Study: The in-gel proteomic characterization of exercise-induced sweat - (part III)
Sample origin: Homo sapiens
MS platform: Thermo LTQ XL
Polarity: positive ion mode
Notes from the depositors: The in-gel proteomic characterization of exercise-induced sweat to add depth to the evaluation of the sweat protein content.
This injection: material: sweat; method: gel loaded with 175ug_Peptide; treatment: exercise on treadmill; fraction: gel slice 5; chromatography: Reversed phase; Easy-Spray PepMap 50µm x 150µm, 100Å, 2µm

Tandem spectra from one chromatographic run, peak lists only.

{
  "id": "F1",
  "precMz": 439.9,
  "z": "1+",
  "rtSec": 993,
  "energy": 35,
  "mzs": [421.9, 421.1, 326.0, 439.8, 345.9, 344.8, 423.1, 325.1, 403.9, 419.9, 343.9, 396.0, 411.4, 347.0],
  "intensities": [100, 79, 16, 14, 13, 13, 11, 9, 5, 5, 4, 4, 4, 3]
}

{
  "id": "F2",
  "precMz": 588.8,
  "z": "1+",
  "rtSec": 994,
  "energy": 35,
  "mzs": [571.0, 570.4, 494.9, 474.8, 494.3, 588.7, 552.9, 452.9, 571.9, 545.0, 568.8, 580.2, 512.1, 451.8],
  "intensities": [100, 45, 33, 28, 24, 19, 15, 11, 10, 8, 7, 6, 6, 6]
}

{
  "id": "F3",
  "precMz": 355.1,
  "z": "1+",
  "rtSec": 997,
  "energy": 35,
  "mzs": [267.0, 336.8, 284.9, 337.9, 354.9, 335.0, 260.9, 338.8, 327.1],
  "intensities": [100, 41, 13, 8, 5, 5, 5, 4, 2]
}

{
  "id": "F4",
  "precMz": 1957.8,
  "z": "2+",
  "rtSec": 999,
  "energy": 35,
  "mzs": [1899.7, 1905.9, 1924.5],
  "intensities": [100, 47, 26]
}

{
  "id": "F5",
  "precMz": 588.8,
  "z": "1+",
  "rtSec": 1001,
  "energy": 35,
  "mzs": [570.9, 570.2, 494.9, 474.8, 452.8, 588.8, 571.9, 552.7, 493.9, 568.6, 544.9, 528.2, 493.0, 544.1],
  "intensities": [100, 36, 36, 23, 22, 19, 17, 12, 9, 8, 6, 5, 4, 4]
}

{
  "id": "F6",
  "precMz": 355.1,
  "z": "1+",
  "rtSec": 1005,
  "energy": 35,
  "mzs": [266.9, 336.9, 284.9, 260.9, 354.9, 337.9, 339.1, 269.0, 336.2],
  "intensities": [100, 35, 12, 6, 5, 4, 4, 2, 2]
}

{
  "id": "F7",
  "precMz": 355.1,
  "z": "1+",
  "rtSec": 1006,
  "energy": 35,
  "mzs": [267.1, 336.9, 284.9, 260.8, 354.8, 337.8, 339.2, 319.1, 241.0],
  "intensities": [100, 43, 11, 6, 5, 4, 3, 3, 2]
}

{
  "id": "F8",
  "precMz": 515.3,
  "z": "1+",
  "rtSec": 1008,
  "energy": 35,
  "mzs": [496.8, 497.8, 420.8, 421.9, 481.3, 498.6, 257.3, 175.1, 480.4, 400.8, 430.9, 379.9, 242.1, 341.3],
  "intensities": [100, 45, 29, 25, 23, 22, 18, 14, 13, 10, 7, 7, 7, 7]
}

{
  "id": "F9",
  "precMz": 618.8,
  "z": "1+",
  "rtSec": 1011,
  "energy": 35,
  "mzs": [599.9, 600.8, 524.8, 482.9, 504.8, 523.9, 481.9, 503.8, 601.6, 618.5, 582.7, 574.7, 572.8, 525.8],
  "intensities": [100, 94, 48, 44, 23, 18, 18, 13, 12, 11, 11, 11, 10, 8]
}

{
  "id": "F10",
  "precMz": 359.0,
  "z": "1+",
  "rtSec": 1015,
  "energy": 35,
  "mzs": [340.9, 358.7, 342.0, 338.9, 270.1, 265.0, 327.0, 322.9, 267.9, 314.9, 271.0, 350.1, 279.0],
  "intensities": [100, 15, 12, 9, 6, 5, 5, 4, 3, 2, 2, 2, 2]
}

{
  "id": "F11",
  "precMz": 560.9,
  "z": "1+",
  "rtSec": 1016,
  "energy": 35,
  "mzs": [543.0, 542.2, 500.3, 467.0, 501.4, 560.6, 424.9, 543.9, 466.3, 446.8, 484.7, 524.6, 519.3, 499.2],
  "intensities": [100, 81, 56, 52, 27, 23, 23, 20, 19, 17, 14, 12, 11, 10]
}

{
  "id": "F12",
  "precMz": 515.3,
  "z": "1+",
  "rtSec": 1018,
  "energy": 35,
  "mzs": [496.8, 497.7, 498.4, 420.8, 257.2, 421.7, 480.3, 481.3, 242.0, 175.1, 400.9, 384.6, 341.2, 478.9],
  "intensities": [100, 56, 51, 36, 29, 26, 25, 22, 20, 19, 11, 11, 10, 8]
}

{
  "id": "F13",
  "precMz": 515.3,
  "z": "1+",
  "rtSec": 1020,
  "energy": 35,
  "mzs": [496.8, 498.4, 497.8, 257.1, 481.2, 420.8, 422.0, 480.2, 175.1, 242.2, 341.3, 367.3, 225.1, 400.9],
  "intensities": [100, 45, 43, 33, 30, 25, 24, 20, 18, 16, 12, 10, 10, 9]
}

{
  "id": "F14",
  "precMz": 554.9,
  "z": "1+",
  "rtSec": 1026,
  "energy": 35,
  "mzs": [536.9, 536.1, 460.9, 494.2, 554.8, 440.9, 518.6, 519.3, 460.2, 537.9, 478.7, 423.1, 419.0, 510.9],
  "intensities": [100, 46, 42, 36, 22, 18, 16, 16, 15, 14, 14, 13, 12, 9]
}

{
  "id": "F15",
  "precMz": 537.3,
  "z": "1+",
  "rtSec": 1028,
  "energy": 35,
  "mzs": [519.3, 477.3, 381.3, 442.9, 518.5, 520.8, 444.0, 476.4, 422.9, 537.7, 501.0, 401.0],
  "intensities": [100, 35, 15, 14, 10, 5, 5, 4, 3, 2, 2, 2]
}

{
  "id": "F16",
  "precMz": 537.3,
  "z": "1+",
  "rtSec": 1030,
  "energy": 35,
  "mzs": [519.5, 518.8, 477.4, 381.3, 442.9, 443.8, 520.8, 476.7, 493.1, 422.8, 400.9, 500.9, 474.9, 406.4],
  "intensities": [100, 57, 46, 26, 17, 9, 8, 7, 4, 4, 3, 3, 2, 2]
}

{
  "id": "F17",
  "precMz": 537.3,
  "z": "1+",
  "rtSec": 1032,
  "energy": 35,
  "mzs": [519.5, 477.2, 518.7, 381.2, 442.8, 443.8, 423.0, 501.0, 520.9, 493.1, 401.1, 501.9, 406.1, 528.4],
  "intensities": [100, 46, 27, 18, 15, 7, 6, 4, 3, 3, 2, 2, 2, 2]
}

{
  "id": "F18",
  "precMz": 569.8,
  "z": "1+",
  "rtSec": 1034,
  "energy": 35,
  "mzs": [551.8, 509.2, 550.6, 510.4, 454.8, 475.9, 455.8, 533.7, 472.7, 569.8, 474.8, 432.8, 552.9, 433.8],
  "intensities": [100, 83, 26, 18, 18, 14, 12, 12, 10, 9, 9, 8, 7, 6]
}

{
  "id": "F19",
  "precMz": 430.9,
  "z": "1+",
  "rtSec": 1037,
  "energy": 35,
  "mzs": [336.9, 412.9, 158.8, 342.0, 412.0, 294.8, 343.2, 430.7, 341.1, 413.9, 317.0, 374.8, 410.8, 394.9],
  "intensities": [100, 84, 43, 26, 23, 18, 17, 12, 11, 8, 8, 6, 6, 5]
}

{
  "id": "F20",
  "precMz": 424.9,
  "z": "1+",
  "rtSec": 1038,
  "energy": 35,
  "mzs": [159.0, 406.9, 406.1, 330.9, 408.0, 397.1, 381.0, 380.0, 309.9, 388.7, 405.0, 364.5, 383.9, 389.8],
  "intensities": [100, 95, 56, 43, 13, 12, 10, 10, 9, 8, 8, 7, 7, 6]
}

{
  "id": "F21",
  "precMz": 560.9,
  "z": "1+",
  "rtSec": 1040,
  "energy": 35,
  "mzs": [543.0, 500.4, 466.9, 542.2, 501.4, 499.7, 446.6, 524.9, 561.0, 519.4, 543.9, 540.4, 441.3, 480.4],
  "intensities": [100, 71, 62, 54, 25, 18, 17, 14, 13, 13, 13, 10, 9, 8]
}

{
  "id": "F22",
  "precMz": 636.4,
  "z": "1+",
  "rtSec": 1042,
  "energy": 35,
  "mzs": [508.4, 395.3, 618.6, 617.9, 462.4, 541.9, 521.7, 617.2],
  "intensities": [100, 12, 10, 8, 5, 3, 3, 2]
}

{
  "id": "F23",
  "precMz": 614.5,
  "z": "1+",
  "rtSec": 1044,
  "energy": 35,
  "mzs": [596.5, 468.4, 595.7, 486.3, 355.3, 519.7, 450.4, 373.3, 500.0, 337.2, 520.8, 440.3, 197.2, 338.4],
  "intensities": [100, 93, 50, 42, 25, 21, 21, 20, 19, 17, 15, 14, 8, 7]
}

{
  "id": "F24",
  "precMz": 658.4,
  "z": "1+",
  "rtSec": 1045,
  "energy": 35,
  "mzs": [462.4, 638.5, 416.2, 639.7, 640.6, 303.2, 614.6, 349.3, 530.5, 417.3, 564.8, 490.3, 563.9, 543.7],
  "intensities": [100, 55, 55, 40, 39, 16, 14, 14, 13, 12, 12, 10, 10, 9]
}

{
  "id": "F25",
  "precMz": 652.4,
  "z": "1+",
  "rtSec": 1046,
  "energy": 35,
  "mzs": [634.6, 608.5, 633.8, 478.4, 537.8, 410.3, 511.4, 624.4, 480.4, 557.8, 506.2, 524.5, 607.9, 558.9],
  "intensities": [100, 67, 63, 51, 20, 19, 16, 16, 15, 14, 13, 12, 11, 10]
}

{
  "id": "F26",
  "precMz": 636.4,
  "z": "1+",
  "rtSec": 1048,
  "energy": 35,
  "mzs": [508.4, 395.3, 617.7, 618.6, 462.4, 541.8, 394.7, 521.8],
  "intensities": [100, 10, 8, 7, 4, 3, 3, 2]
}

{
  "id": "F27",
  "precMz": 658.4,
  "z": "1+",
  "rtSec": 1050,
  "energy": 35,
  "mzs": [462.4, 638.4, 416.3, 639.8, 640.7, 614.6, 530.2, 417.4, 349.3, 563.8, 543.8, 304.2, 303.2, 564.8],
  "intensities": [100, 69, 55, 43, 35, 19, 16, 14, 13, 13, 11, 11, 11, 10]
}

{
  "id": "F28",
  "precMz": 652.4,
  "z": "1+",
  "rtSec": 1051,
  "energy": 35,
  "mzs": [634.3, 608.5, 478.3, 410.3, 537.8, 624.5, 480.4, 506.4, 511.5, 557.9, 524.3, 297.3, 635.5, 523.2],
  "intensities": [100, 43, 37, 18, 14, 12, 11, 10, 10, 8, 7, 7, 7, 6]
}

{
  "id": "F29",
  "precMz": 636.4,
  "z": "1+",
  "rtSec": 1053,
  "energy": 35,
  "mzs": [508.3, 395.2, 617.9, 618.7, 462.4, 541.9, 521.8, 490.4],
  "intensities": [100, 12, 8, 6, 5, 3, 3, 2]
}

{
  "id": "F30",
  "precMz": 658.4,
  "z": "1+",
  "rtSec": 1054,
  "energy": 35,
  "mzs": [462.4, 638.5, 416.3, 639.8, 640.7, 417.4, 614.4, 543.8, 303.2, 349.4, 564.9, 530.4, 304.2, 621.8],
  "intensities": [100, 61, 58, 42, 32, 19, 18, 13, 12, 11, 10, 10, 9, 8]
}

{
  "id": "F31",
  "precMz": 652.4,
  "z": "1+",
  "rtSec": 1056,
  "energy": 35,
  "mzs": [634.6, 608.5, 633.9, 478.3, 410.3, 624.4, 480.4, 558.0, 537.8, 511.5, 506.1, 524.4, 558.9, 297.1],
  "intensities": [100, 76, 57, 43, 19, 16, 16, 15, 14, 13, 12, 11, 9, 9]
}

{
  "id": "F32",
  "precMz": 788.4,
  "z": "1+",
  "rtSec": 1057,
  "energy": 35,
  "mzs": [674.5, 652.7, 673.9, 769.7, 652.0, 770.6, 693.7, 691.7, 694.6, 690.6, 660.5, 752.3, 750.2, 768.1],
  "intensities": [100, 91, 45, 34, 24, 24, 11, 9, 7, 7, 5, 5, 4, 4]
}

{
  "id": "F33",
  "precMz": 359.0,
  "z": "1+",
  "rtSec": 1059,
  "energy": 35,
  "mzs": [340.8, 358.8, 327.0, 265.0, 341.9, 339.3, 271.1, 323.0, 268.9, 270.0, 279.0, 342.9, 331.1, 324.2],
  "intensities": [100, 14, 7, 6, 6, 4, 3, 3, 3, 3, 3, 2, 2, 2]
}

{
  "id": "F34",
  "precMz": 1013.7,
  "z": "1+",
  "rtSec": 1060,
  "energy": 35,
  "mzs": [898.8, 995.4, 899.8, 996.9, 990.3, 951.2, 877.7, 876.7, 966.9, 916.6, 956.1, 996.3, 991.5, 994.4],
  "intensities": [100, 92, 29, 23, 22, 20, 19, 19, 17, 16, 16, 15, 14, 14]
}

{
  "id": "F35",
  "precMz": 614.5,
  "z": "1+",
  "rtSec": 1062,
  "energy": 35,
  "mzs": [468.5, 596.6, 595.8, 486.5, 450.4, 355.2, 373.2, 337.3, 519.8, 440.4, 520.9, 499.8, 597.4, 451.4],
  "intensities": [100, 98, 78, 45, 38, 30, 28, 27, 26, 23, 18, 15, 9, 9]
}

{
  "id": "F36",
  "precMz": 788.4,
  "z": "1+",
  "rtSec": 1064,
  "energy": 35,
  "mzs": [674.3, 652.5, 769.9, 770.8, 694.7, 751.6, 691.7, 693.7, 769.3, 690.5, 673.2, 768.5, 741.9, 750.5],
  "intensities": [100, 77, 27, 15, 7, 6, 5, 5, 4, 4, 3, 3, 3, 3]
}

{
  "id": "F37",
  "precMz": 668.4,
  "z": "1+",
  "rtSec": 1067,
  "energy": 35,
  "mzs": [649.9, 650.7, 624.5, 553.8, 623.6, 554.6, 496.4, 409.3, 574.9, 437.1, 574.0, 531.9, 426.5, 631.8],
  "intensities": [100, 50, 50, 30, 18, 17, 17, 15, 10, 9, 8, 7, 7, 6]
}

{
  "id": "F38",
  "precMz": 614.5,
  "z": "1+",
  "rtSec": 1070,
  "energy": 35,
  "mzs": [596.5, 468.4, 595.8, 486.4, 450.3, 355.2, 373.3, 519.8, 337.2, 440.3, 499.9, 520.9, 595.1, 577.8],
  "intensities": [100, 90, 61, 40, 25, 24, 21, 21, 20, 19, 16, 15, 10, 8]
}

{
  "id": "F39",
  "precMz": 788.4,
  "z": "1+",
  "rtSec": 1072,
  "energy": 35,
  "mzs": [674.4, 652.5, 769.9, 673.7, 770.8, 752.0, 691.6, 693.7, 694.9, 690.4, 769.1, 741.8, 771.6, 668.5],
  "intensities": [100, 99, 40, 27, 14, 8, 8, 7, 6, 6, 5, 5, 5, 4]
}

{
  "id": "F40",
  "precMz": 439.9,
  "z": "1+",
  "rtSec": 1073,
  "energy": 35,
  "mzs": [421.9, 420.9, 344.9, 439.9, 326.0, 345.9, 422.7, 396.0, 423.5, 403.9, 397.3, 398.3, 325.0, 395.4],
  "intensities": [100, 57, 12, 11, 11, 8, 8, 7, 6, 6, 5, 4, 3, 3]
}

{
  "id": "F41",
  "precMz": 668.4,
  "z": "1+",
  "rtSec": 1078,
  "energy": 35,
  "mzs": [650.5, 649.6, 624.4, 554.5, 553.6, 409.2, 623.6, 426.4, 574.7, 574.1, 496.4, 632.1, 531.8, 622.7],
  "intensities": [100, 61, 60, 25, 23, 17, 17, 15, 11, 11, 11, 11, 8, 8]
}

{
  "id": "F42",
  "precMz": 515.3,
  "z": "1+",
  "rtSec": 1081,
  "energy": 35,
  "mzs": [498.4, 257.2, 497.7, 481.4, 480.3, 242.0, 496.8, 175.1, 341.2, 225.1, 420.8, 274.3, 402.3, 367.2],
  "intensities": [100, 72, 58, 55, 54, 50, 50, 48, 23, 18, 16, 14, 11, 10]
}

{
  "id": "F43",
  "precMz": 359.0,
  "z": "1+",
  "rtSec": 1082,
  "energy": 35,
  "mzs": [340.9, 358.7, 341.8, 264.9, 327.0, 338.9, 315.0, 270.2, 323.0, 268.7, 328.9, 318.0, 331.2],
  "intensities": [100, 14, 9, 5, 4, 4, 4, 4, 3, 3, 3, 2, 2]
}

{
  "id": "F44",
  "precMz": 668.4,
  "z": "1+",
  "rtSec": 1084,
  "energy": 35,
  "mzs": [650.5, 624.5, 649.6, 554.5, 553.6, 631.8, 409.3, 426.3, 427.3, 574.8, 623.3, 648.9, 496.3, 573.2],
  "intensities": [100, 94, 67, 34, 27, 24, 24, 19, 19, 18, 16, 13, 13, 11]
}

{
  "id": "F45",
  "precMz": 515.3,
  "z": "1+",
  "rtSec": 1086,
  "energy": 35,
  "mzs": [498.4, 481.3, 257.2, 497.5, 480.2, 175.1, 496.7, 242.1, 341.3, 420.6, 274.2, 225.1, 385.3, 271.1],
  "intensities": [100, 62, 61, 51, 50, 47, 40, 39, 22, 19, 19, 15, 11, 10]
}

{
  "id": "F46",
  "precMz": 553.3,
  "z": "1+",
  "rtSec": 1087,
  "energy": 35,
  "mzs": [493.2, 536.1, 535.0, 422.2, 534.3, 518.4, 438.3, 458.9, 511.4, 517.7, 516.9, 438.9, 532.9, 553.2],
  "intensities": [100, 46, 40, 28, 22, 15, 11, 11, 7, 6, 5, 5, 5, 3]
}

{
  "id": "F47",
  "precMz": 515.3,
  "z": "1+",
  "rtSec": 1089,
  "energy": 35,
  "mzs": [498.2, 496.9, 257.2, 481.3, 175.1, 242.0, 480.3, 341.2, 274.2, 225.0, 420.9, 385.3, 421.9, 271.2],
  "intensities": [100, 50, 46, 45, 43, 37, 32, 14, 14, 11, 10, 10, 10, 9]
}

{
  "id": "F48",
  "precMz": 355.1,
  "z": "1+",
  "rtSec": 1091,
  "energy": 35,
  "mzs": [267.0, 337.0, 284.8, 354.8, 261.0, 224.2, 339.0, 338.0, 319.9, 311.0],
  "intensities": [100, 63, 12, 8, 6, 6, 4, 3, 3, 2]
}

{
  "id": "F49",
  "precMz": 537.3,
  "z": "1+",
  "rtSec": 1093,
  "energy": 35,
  "mzs": [519.3, 477.4, 381.2, 518.5, 476.7, 443.0, 520.5, 422.9, 444.0, 500.8],
  "intensities": [100, 37, 21, 9, 7, 5, 4, 3, 3, 2]
}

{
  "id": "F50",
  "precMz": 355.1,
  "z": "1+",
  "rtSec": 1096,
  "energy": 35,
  "mzs": [267.0, 337.0, 285.0, 338.0, 224.2, 354.9, 336.3, 260.9, 311.0, 339.3, 295.0],
  "intensities": [100, 56, 14, 7, 6, 5, 4, 4, 4, 3, 2]
}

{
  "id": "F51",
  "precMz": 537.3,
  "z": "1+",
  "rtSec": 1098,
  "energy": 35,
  "mzs": [519.3, 477.2, 381.4, 518.5, 442.9, 520.5, 422.8, 443.9, 478.4, 406.4, 380.7, 500.8],
  "intensities": [100, 45, 19, 11, 5, 3, 3, 2, 2, 2, 2, 2]
}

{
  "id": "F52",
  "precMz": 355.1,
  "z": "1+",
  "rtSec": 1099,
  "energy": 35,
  "mzs": [267.1, 337.1, 284.9, 336.4, 354.8, 224.1, 339.0, 261.0, 338.2, 335.0, 241.0],
  "intensities": [100, 48, 19, 11, 7, 6, 5, 5, 3, 2, 2]
}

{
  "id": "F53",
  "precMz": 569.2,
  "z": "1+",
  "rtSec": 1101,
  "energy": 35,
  "mzs": [509.3, 550.9, 508.4, 454.9, 551.8, 474.8, 550.1, 475.9, 525.1, 455.8, 532.6, 530.9, 548.7, 524.2],
  "intensities": [100, 47, 19, 19, 15, 12, 7, 7, 4, 4, 4, 3, 3, 3]
}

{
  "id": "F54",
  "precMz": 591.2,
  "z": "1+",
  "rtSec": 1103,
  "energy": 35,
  "mzs": [531.2, 573.0, 496.9, 573.9, 546.2, 476.8, 530.2, 547.2, 554.8, 572.2, 497.9, 561.1, 454.9, 581.8],
  "intensities": [100, 49, 24, 22, 15, 13, 8, 8, 7, 7, 6, 5, 5, 4]
}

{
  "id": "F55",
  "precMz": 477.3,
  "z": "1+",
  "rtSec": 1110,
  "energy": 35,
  "mzs": [459.0, 460.0, 382.9, 442.3, 406.3, 236.2, 247.1, 383.8, 458.4, 380.9, 440.8, 433.0, 364.1, 456.8],
  "intensities": [100, 36, 28, 24, 23, 18, 17, 15, 13, 9, 9, 8, 8, 8]
}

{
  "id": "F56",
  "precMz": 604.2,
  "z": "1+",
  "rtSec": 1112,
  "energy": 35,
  "mzs": [585.9, 586.6, 543.7, 509.9, 585.1, 544.3, 568.2, 508.2, 490.1, 603.9, 510.8, 583.6, 527.3, 550.0],
  "intensities": [100, 68, 64, 54, 45, 42, 36, 34, 22, 19, 18, 18, 14, 12]
}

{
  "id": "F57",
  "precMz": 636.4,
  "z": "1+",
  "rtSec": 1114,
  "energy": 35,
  "mzs": [508.3, 618.5, 395.4, 617.7, 541.8, 462.3, 542.9, 599.8, 490.4],
  "intensities": [100, 13, 12, 10, 4, 3, 2, 2, 2]
}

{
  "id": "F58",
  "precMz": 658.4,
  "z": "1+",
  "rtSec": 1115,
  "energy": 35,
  "mzs": [638.5, 462.4, 639.8, 640.7, 416.3, 543.9, 614.5, 564.9, 530.4, 349.4, 621.8, 564.0, 622.6, 417.4],
  "intensities": [100, 76, 62, 50, 47, 23, 21, 18, 13, 11, 10, 10, 8, 8]
}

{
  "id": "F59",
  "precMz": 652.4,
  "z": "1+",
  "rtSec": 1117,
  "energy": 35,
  "mzs": [634.6, 633.8, 608.5, 478.4, 410.1, 480.3, 537.8, 506.3, 558.9, 624.3, 524.4, 557.8, 511.4, 516.0],
  "intensities": [100, 70, 62, 43, 19, 17, 15, 14, 13, 13, 12, 10, 9, 9]
}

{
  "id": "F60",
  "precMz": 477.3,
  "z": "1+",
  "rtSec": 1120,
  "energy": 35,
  "mzs": [458.8, 459.9, 382.9, 236.2, 362.8, 442.3, 458.0, 347.1, 440.8, 406.2, 247.0, 383.9, 432.9, 364.2],
  "intensities": [100, 48, 23, 20, 16, 16, 13, 11, 11, 10, 10, 10, 10, 8]
}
